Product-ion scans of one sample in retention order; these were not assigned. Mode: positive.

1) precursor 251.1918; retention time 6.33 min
215.176	100
233.187	89
149.133	82
195.140	59
123.118	50
234.191	41
159.117	40
109.102	40
135.081	37
95.081	34
209.153	33
155.991	29
191.181	29
173.131	29
216.183	28
175.122	28
137.097	27
211.135	26

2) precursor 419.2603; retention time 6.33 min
417.273	100
385.243	89
166.087	80
227.075	80
417.217	76
291.131	73
175.112	72
178.127	71
405.304	71
148.032	68
149.095	65
193.093	65
183.091	63
171.139	62
249.184	62
296.120	62
131.084	61
240.126	61

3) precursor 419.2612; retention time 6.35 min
377.093	100
378.096	100
127.145	52
293.694	51
243.105	50
257.094	49
339.236	49
379.089	49
303.158	47
416.073	47
151.011	46
175.154	46
272.130	44
401.304	44
132.054	43
341.869	42
292.161	42
333.168	42

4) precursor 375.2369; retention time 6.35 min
295.167	100
263.164	93
307.153	80
296.166	73
181.133	70
119.086	64
289.195	61
194.129	58
267.801	53
297.248	53
373.247	53
342.200	51
355.196	51
185.130	49
249.162	49
333.149	48
147.080	47
173.981	47

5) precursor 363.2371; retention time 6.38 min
361.236	100
201.126	48
226.947	45
233.117	40
148.003	35
194.093	35
193.089	33
159.082	31
321.209	31
191.105	30
243.211	30
215.139	29
157.067	28
182.169	28
149.100	27
281.160	27
153.090	27
327.229	26

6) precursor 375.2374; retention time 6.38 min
121.101	100
373.226	99
234.165	86
110.030	79
232.075	74
275.060	74
171.080	69
145.103	63
327.208	63
315.075	61
279.155	60
291.209	58
331.216	56
261.217	54
276.163	54
291.145	54
317.177	54
373.289	54

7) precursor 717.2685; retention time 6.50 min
657.278	100
331.223	52
413.268	38
715.413	37
624.282	35
419.175	34
686.270	29
206.104	27
319.225	26
689.260	26
369.198	25
157.102	25
289.150	25
375.260	25
223.981	23
383.204	23
155.088	22
555.115	22

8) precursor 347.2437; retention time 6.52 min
329.245	100
270.313	54
271.323	36
345.236	31
330.247	23
303.232	22
301.218	17
213.167	15
185.130	13
127.075	12
138.074	12
173.079	11
203.098	11
163.148	11
139.077	11
161.098	11
147.113	10
328.227	10

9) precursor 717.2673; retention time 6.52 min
657.271	100
595.289	85
331.219	83
658.273	54
413.260	45
715.398	41
259.111	37
211.109	35
413.312	31
632.375	31
561.290	30
409.180	29
260.126	28
365.184	28
411.179	28
518.134	28
207.151	27
370.235	27

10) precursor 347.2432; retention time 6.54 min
329.245	100
270.316	53
345.241	22
330.250	22
287.198	17
344.226	14
309.221	12
303.229	12
301.217	11
264.181	10
302.240	10
129.988	10
173.095	10
205.114	10
132.086	9
304.139	9
306.274	9
89.125	9

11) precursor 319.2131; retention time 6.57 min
317.206	100
316.221	89
317.135	68
315.223	65
277.214	54
139.110	52
303.234	48
191.146	44
304.233	44
189.169	42
261.133	37
183.134	33
189.129	33
297.104	33
305.258	33
95.052	31
190.132	31
219.172	30

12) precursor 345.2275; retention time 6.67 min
343.224	100
329.246	40
270.322	20
145.102	19
193.159	17
330.251	16
121.099	15
263.241	13
177.124	13
343.189	13
187.146	12
216.185	12
339.192	12
332.140	12
163.077	11
151.126	11
191.146	11
301.169	11

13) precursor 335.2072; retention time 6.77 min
206.128	100
247.131	29
207.130	15
235.131	12
135.077	7
318.216	7
333.207	5
205.121	5
220.135	5
275.165	4
317.210	4
223.131	3
264.131	3
328.721	3
222.088	3
125.100	3
133.982	3
333.065	3

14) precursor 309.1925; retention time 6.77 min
307.264	100
221.154	34
133.104	27
218.120	24
159.119	22
219.902	22
147.122	21
196.072	20
171.953	20
196.145	20
238.165	20
103.049	19
153.025	19
283.339	18
137.094	17
151.158	17
251.208	17
257.841	17

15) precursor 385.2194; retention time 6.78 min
309.204	100
310.209	12
383.226	6
257.113	6
217.088	5
367.218	5
218.091	5
325.212	4
368.230	4
277.133	4
309.284	4
107.086	4
211.172	4
278.938	4
215.100	4
245.111	4
337.226	4
148.131	4

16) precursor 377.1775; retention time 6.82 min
309.205	100
310.206	14
375.252	11
129.997	4
189.123	4
279.155	3
375.210	3
92.027	3
265.153	3
219.085	3
194.154	3
239.086	3
279.191	3
236.149	3
153.038	3
178.071	3
201.163	3
133.101	3

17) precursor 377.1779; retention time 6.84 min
309.204	100
310.211	17
219.084	5
375.250	4
279.161	4
279.168	4
277.160	3
239.085	3
233.070	3
255.189	3
329.191	3
221.086	3
295.227	3
324.700	3
375.303	3
346.862	3
237.089	2
311.208	2

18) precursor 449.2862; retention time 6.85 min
306.196	100
306.699	33
315.203	32
431.232	26
262.168	24
343.181	22
271.174	21
325.171	20
413.219	20
111.115	18
315.703	16
215.058	12
233.072	12
127.007	11
414.228	11
316.206	11
307.199	10
251.079	9

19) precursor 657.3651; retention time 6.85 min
389.186	100
371.175	67
215.056	25
371.255	22
309.206	21
654.320	18
369.238	16
372.176	14
390.184	13
655.363	13
508.109	12
343.182	12
595.296	12
345.242	12
325.170	11
127.011	11
173.015	11
193.099	11

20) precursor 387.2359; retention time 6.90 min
309.204	100
310.206	13
370.123	9
369.126	7
197.988	6
159.071	5
297.134	5
149.026	5
183.112	5
310.990	5
215.109	4
354.205	4
385.295	4
119.085	4
323.159	4
259.128	4
331.150	4
311.213	4

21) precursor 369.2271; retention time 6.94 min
309.204	100
310.203	15
103.054	14
165.075	12
367.224	12
367.175	10
327.085	9
341.299	7
355.165	7
210.095	7
288.089	7
205.077	6
265.250	6
359.224	6
266.074	6
343.199	6
111.115	6
166.077	6

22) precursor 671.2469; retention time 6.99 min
345.238	100
346.243	40
584.262	38
585.270	34
521.216	32
510.190	21
440.220	20
625.264	20
347.246	17
439.213	17
493.185	17
520.214	16
506.257	16
351.163	14
522.266	14
467.198	14
669.296	14
426.182	13

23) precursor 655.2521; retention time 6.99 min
577.243	100
503.219	60
578.247	57
345.241	49
605.244	41
477.189	37
653.432	35
653.291	33
491.194	32
637.264	32
609.278	30
332.230	26
494.230	25
638.267	24
610.275	23
579.261	23
521.211	22
505.185	22

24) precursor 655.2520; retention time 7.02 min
577.247	100
605.238	43
578.244	35
522.214	32
491.207	28
517.183	26
606.238	24
637.264	21
345.242	20
504.201	20
535.201	19
653.434	19
425.198	18
475.232	15
521.218	13
223.133	13
561.236	13
579.267	13

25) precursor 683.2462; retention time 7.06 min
665.258	100
533.213	86
579.256	83
596.260	59
666.268	43
637.264	42
451.211	36
361.212	35
605.244	34
389.263	32
452.230	32
580.255	28
345.237	27
496.202	27
531.233	27
581.227	27
465.223	26
522.185	26

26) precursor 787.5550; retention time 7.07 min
465.333	100
345.242	33
466.337	25
467.336	17
346.243	10
369.238	8
565.357	7
461.908	6
484.347	6
279.121	6
599.273	6
411.183	6
317.213	5
319.047	5
785.519	5
230.948	5
309.210	5
466.448	5

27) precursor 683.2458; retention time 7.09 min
665.259	100
605.245	51
596.260	50
666.262	49
579.255	44
580.263	42
533.218	41
345.241	39
552.272	32
606.244	32
637.265	30
522.178	19
521.186	18
607.245	18
638.268	18
362.240	17
482.193	17
623.253	16

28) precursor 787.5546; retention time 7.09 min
465.333	100
345.240	35
466.335	32
467.337	9
346.246	9
473.269	7
369.237	7
466.552	5
343.342	5
132.991	5
439.279	5
301.224	4
485.342	4
519.630	4
552.292	4
603.280	4
321.169	4
341.196	4

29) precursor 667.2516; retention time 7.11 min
345.241	100
346.244	21
345.204	8
589.245	6
649.260	5
590.248	3
533.216	2
617.245	2
579.260	2
347.248	2
650.260	2
369.240	1
529.190	1
618.242	1
593.268	1
635.250	1
608.259	1
377.211	1

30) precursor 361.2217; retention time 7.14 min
359.216	100
149.098	64
189.126	61
165.096	52
129.074	51
187.894	51
327.207	50
231.211	46
305.251	46
281.178	45
145.105	44
171.048	44
359.182	44
111.043	43
279.124	41
289.103	41
329.226	41
158.961	40

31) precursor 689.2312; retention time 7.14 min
369.239	100
345.239	61
370.242	19
346.245	11
687.429	9
686.401	8
362.241	7
383.185	7
209.129	7
341.188	7
322.187	7
575.409	7
187.153	7
317.808	7
562.153	7
645.990	7
248.142	7
261.136	7

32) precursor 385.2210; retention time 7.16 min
298.190	100
257.152	66
299.196	34
339.194	31
315.192	31
218.124	15
309.202	15
258.154	12
177.086	11
181.085	10
297.184	10
340.200	10
217.121	10
371.227	9
383.222	9
313.176	8
327.196	8
167.069	8

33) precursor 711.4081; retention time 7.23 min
369.239	100
274.190	39
370.243	28
361.233	27
347.254	13
376.243	12
363.286	11
637.264	11
373.173	11
417.225	11
367.229	10
248.142	10
281.112	10
709.427	10
253.110	9
345.236	9
363.233	9
140.965	9

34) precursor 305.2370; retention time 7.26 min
303.229	100
133.100	50
259.205	48
173.135	45
147.116	31
159.115	31
217.198	30
257.189	29
105.066	27
241.195	27
161.131	26
135.117	22
121.100	20
149.133	20
203.139	20
131.091	19
240.184	18
145.101	18

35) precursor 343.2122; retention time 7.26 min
299.208	100
157.103	76
167.104	64
107.089	58
163.115	58
341.267	58
223.746	46
182.221	45
93.071	42
199.112	41
100.070	40
147.120	39
241.209	39
201.128	39
224.139	38
229.190	38
128.066	37
267.190	37

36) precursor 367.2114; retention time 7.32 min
365.270	100
219.105	94
323.266	84
275.224	82
365.130	82
163.130	72
141.022	70
199.152	69
195.070	67
173.142	65
199.110	65
275.171	61
177.118	59
139.039	58
183.031	58
190.170	57
239.186	57
241.064	57

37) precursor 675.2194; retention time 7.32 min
361.236	100
337.235	40
362.239	32
275.163	30
235.130	28
343.220	18
234.159	18
276.164	11
129.070	10
235.158	10
279.130	10
341.206	10
261.152	9
295.842	9
299.175	8
673.396	8
191.102	8
274.175	8

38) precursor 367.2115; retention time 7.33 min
147.123	100
329.166	85
236.133	82
365.187	76
365.253	69
217.127	65
155.107	64
235.125	63
179.119	58
165.139	56
365.107	55
365.224	54
328.205	53
353.206	51
183.101	47
327.207	46
347.840	46
197.026	45

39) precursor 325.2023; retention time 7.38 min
281.193	100
155.088	98
279.231	93
323.243	83
323.194	83
307.267	80
239.186	68
265.201	67
277.212	66
282.195	63
133.098	61
151.111	58
147.118	56
253.190	56
277.181	56
161.098	52
211.119	51
276.205	51

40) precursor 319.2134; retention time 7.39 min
219.171	100
275.198	38
173.137	33
128.066	27
317.210	25
317.246	24
175.159	22
133.101	22
123.082	20
284.694	20
229.158	19
177.087	18
260.153	18
227.042	17
257.192	17
153.092	17
117.090	16
304.254	16

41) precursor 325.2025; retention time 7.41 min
277.183	100
281.183	55
193.055	41
105.079	40
123.118	39
177.103	39
227.156	39
295.251	36
177.135	35
123.047	34
191.909	34
245.126	34
138.072	31
148.122	31
231.130	31
323.194	31
222.065	30
285.057	30

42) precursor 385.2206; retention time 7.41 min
383.142	100
219.101	52
341.180	50
277.180	49
259.132	39
323.220	24
165.070	21
309.205	16
278.191	16
181.102	15
383.243	14
167.072	13
133.099	11
253.156	10
187.153	10
186.125	9
365.316	9
289.144	9

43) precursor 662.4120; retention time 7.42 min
343.224	100
344.227	29
357.153	11
422.249	9
262.143	8
377.217	7
345.236	6
359.156	6
376.213	6
659.442	6
243.099	5
267.120	5
201.188	5
315.195	5
311.184	4
217.031	4
207.100	4
191.075	4

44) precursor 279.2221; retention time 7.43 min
109.100	100
123.115	80
209.153	68
95.084	48
173.134	45
179.138	43
124.123	42
137.133	42
243.210	37
223.169	33
191.141	32
201.160	32
152.118	31
151.148	30
167.108	30
219.174	30
181.157	29
224.009	29

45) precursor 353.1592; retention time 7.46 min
271.093	100
189.015	32
272.098	17
351.252	13
177.130	8
157.106	8
305.253	8
261.198	8
351.175	8
271.018	7
330.126	7
185.132	7
351.290	7
231.217	7
283.165	7
137.096	6
219.230	6
293.175	6

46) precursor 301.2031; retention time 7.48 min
299.149	100
201.171	68
133.101	65
243.135	61
282.188	59
279.916	59
167.125	58
239.180	57
162.978	56
155.113	55
221.152	54
137.097	50
277.189	50
264.233	49
245.107	48
223.165	47
120.043	46
175.146	45

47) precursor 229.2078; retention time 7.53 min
103.074	100
227.156	100
145.929	98
159.138	96
163.944	75
204.977	72
191.183	61
123.123	53
147.060	51
187.962	49
188.093	48
117.090	45
205.091	45
158.960	44
187.169	42
131.105	41
211.033	40
227.083	40

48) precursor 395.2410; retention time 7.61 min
393.204	100
195.115	51
228.216	49
354.209	49
320.873	45
333.217	44
378.222	43
269.094	42
173.134	41
257.234	41
353.169	41
316.181	40
237.030	39
275.155	38
211.149	38
225.165	38
393.307	38
139.075	37

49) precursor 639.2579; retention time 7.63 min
579.262	100
637.304	44
580.262	17
492.204	16
465.192	15
637.524	14
552.221	14
594.242	14
611.288	13
551.249	12
480.211	12
548.275	11
552.240	11
313.174	10
612.244	10
204.149	9
535.269	9
534.223	9

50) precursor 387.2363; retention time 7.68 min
341.209	100
300.206	67
259.165	57
369.241	53
342.210	45
260.175	33
385.298	32
220.936	30
167.043	30
301.210	29
385.240	29
135.116	28
206.107	27
149.085	26
185.837	26
367.232	26
377.221	26
285.884	25

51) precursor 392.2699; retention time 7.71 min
392.275	100
133.106	50
289.086	46
150.033	45
318.187	43
368.218	42
229.881	40
348.910	39
345.250	38
167.033	36
200.105	36
201.165	36
131.084	35
235.125	34
351.185	34
389.266	34
147.125	33
207.137	33

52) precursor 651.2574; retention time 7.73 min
591.264	100
237.111	39
593.275	32
649.392	30
477.196	29
564.255	28
623.254	28
491.209	28
226.956	27
535.201	27
490.194	26
547.274	26
649.446	25
283.098	23
369.240	22
548.245	22
302.233	21
592.253	21

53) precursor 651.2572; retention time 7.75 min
591.258	100
592.261	42
649.443	29
547.284	23
623.259	21
491.203	20
563.233	19
593.271	19
226.951	16
490.199	15
447.210	13
503.217	13
547.229	13
453.304	13
517.217	13
551.339	12
605.230	11
185.130	10

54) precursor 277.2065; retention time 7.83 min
275.161	100
275.113	62
259.203	40
135.114	36
159.114	30
241.195	28
221.159	28
133.107	27
179.148	24
149.131	23
151.110	23
131.086	21
153.131	21
137.135	21
151.068	21
177.169	21
121.099	20
135.051	20

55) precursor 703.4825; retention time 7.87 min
235.131	100
363.248	73
373.209	17
364.257	17
371.257	14
236.132	9
371.159	9
700.271	9
191.107	8
701.440	8
372.259	7
701.382	6
223.125	6
234.162	6
531.344	6
441.161	6
699.270	6
308.846	6

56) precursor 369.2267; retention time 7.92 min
367.195	100
299.199	57
257.186	36
95.087	34
90.974	32
135.049	32
234.113	32
346.254	31
341.265	30
354.254	30
168.980	29
321.250	29
349.204	29
152.010	27
107.965	26
161.136	26
278.143	26
336.313	26

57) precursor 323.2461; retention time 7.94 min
277.217	100
179.144	54
151.112	18
278.219	15
135.115	14
180.146	13
221.154	10
149.136	10
259.209	10
241.193	10
97.065	7
260.204	7
161.133	7
147.084	7
309.683	7
121.103	6
138.098	6
171.129	6

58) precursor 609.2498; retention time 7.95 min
591.262	100
550.254	95
549.249	91
504.260	87
476.214	79
521.255	76
477.233	75
531.241	64
559.231	63
345.236	58
499.216	51
486.225	47
505.218	41
517.221	40
441.228	38
526.280	38
551.255	38
485.260	38

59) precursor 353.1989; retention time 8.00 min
351.270	100
157.102	95
323.193	77
156.068	67
315.167	65
351.233	62
160.135	58
218.917	57
293.189	54
73.085	53
191.066	53
313.293	52
271.096	50
247.055	49
265.191	49
301.182	48
178.090	47
336.252	47

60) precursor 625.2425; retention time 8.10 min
565.240	100
466.235	48
538.259	37
566.250	36
388.196	35
453.214	34
492.212	33
493.259	33
521.256	33
623.353	32
488.219	28
522.261	28
622.613	28
451.211	27
288.204	27
523.232	27
452.229	26
465.225	25

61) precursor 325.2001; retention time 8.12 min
277.215	100
323.257	28
151.111	22
161.135	22
199.132	21
241.194	20
149.130	16
259.205	16
299.898	15
221.156	14
109.099	14
91.061	12
161.093	12
154.093	12
165.091	12
262.147	11
171.136	11
306.252	11

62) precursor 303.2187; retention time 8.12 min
301.128	100
207.068	42
141.065	41
165.096	41
175.146	40
201.168	38
223.109	38
255.083	37
284.200	36
251.047	34
91.055	34
281.189	34
135.113	32
245.113	32
301.261	32
239.075	30

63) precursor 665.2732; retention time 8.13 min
345.241	100
575.265	86
615.252	53
605.277	47
475.213	37
346.238	34
603.264	33
547.264	31
576.269	30
578.267	26
581.310	25
577.272	22
647.396	22
373.268	21
604.255	21
663.405	20
277.141	19
539.380	19

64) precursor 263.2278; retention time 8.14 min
261.131	100
245.226	28
135.118	19
147.113	14
165.164	12
123.117	12
219.210	12
180.181	11
133.101	10
121.104	10
163.149	9
109.101	9
149.129	9
113.095	7
151.111	7
114.077	7
125.094	7
243.223	7

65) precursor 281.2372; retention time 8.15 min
245.226	100
263.237	64
97.100	31
193.158	27
246.227	26
264.240	24
139.112	18
183.137	18
165.129	18
175.148	17
137.098	16
165.163	16
179.144	16
189.164	16
221.229	16
161.134	15
123.117	15
151.112	14

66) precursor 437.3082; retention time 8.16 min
435.309	100
377.298	88
337.218	80
378.315	54
373.273	49
376.247	43
389.322	41
206.081	40
320.207	40
279.130	36
375.244	34
131.079	33
217.092	33
319.197	33
187.120	31
357.231	31
315.223	30
373.315	30

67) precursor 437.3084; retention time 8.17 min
377.302	100
373.267	77
435.309	68
167.025	36
252.161	33
434.293	31
263.269	31
134.998	30
163.148	30
357.144	29
418.096	28
298.855	27
263.232	26
307.159	26
320.189	26
157.107	26
303.143	25
283.181	24

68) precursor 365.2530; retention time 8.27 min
263.161	100
222.159	69
299.197	54
347.254	49
251.165	42
149.094	40
264.166	39
221.151	36
233.152	26
277.175	25
291.202	24
193.122	24
363.167	23
363.270	22
263.199	20
348.259	18
224.163	16
209.066	15

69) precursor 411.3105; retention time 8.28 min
273.031	100
173.095	92
393.312	42
409.260	35
158.074	32
191.106	28
144.102	25
310.229	24
207.071	22
263.092	22
227.192	22
361.272	22
145.099	21
251.050	20
273.092	20
369.362	20
378.025	19
394.317	19

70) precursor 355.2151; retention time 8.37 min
314.033	100
317.173	88
336.254	87
174.969	83
353.165	82
353.222	80
329.287	78
353.284	75
154.086	73
315.223	73
325.212	73
280.145	72
295.281	65
352.242	63
353.258	62
332.302	60
344.216	60
130.160	58

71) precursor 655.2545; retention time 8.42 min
653.301	100
575.263	52
603.264	29
576.268	26
505.228	26
551.265	22
467.210	21
593.302	20
578.249	15
547.268	15
567.279	15
466.228	14
423.214	14
552.255	14
638.266	14
653.399	14
363.225	13
594.309	13

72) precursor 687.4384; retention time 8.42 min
355.225	100
347.251	28
685.421	17
683.443	16
684.426	14
348.258	12
356.228	10
225.123	9
259.136	9
525.187	9
357.221	9
433.209	9
179.105	9
377.162	9
442.152	9
618.443	9
365.260	8
475.717	8

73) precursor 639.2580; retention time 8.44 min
561.246	100
589.245	74
637.411	46
593.273	44
636.399	44
606.385	36
501.200	31
475.221	31
347.253	29
441.279	29
505.227	28
131.090	27
487.219	27
317.207	26
611.395	26
637.305	26
326.163	25
506.238	25

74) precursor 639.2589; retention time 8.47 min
637.302	100
561.252	67
621.265	51
581.238	35
622.271	25
562.250	23
637.398	21
337.027	21
393.086	19
476.217	17
589.236	14
525.182	14
505.222	13
515.208	12
489.225	12
579.270	11
533.263	11
580.274	10

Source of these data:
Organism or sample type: Cyanobacteria
Instrument: maXis
Preparation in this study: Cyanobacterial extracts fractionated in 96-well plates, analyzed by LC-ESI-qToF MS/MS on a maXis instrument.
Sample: method: LC-ESI-qToF MS/MS, maXis
Dataset: Cyanobacteria
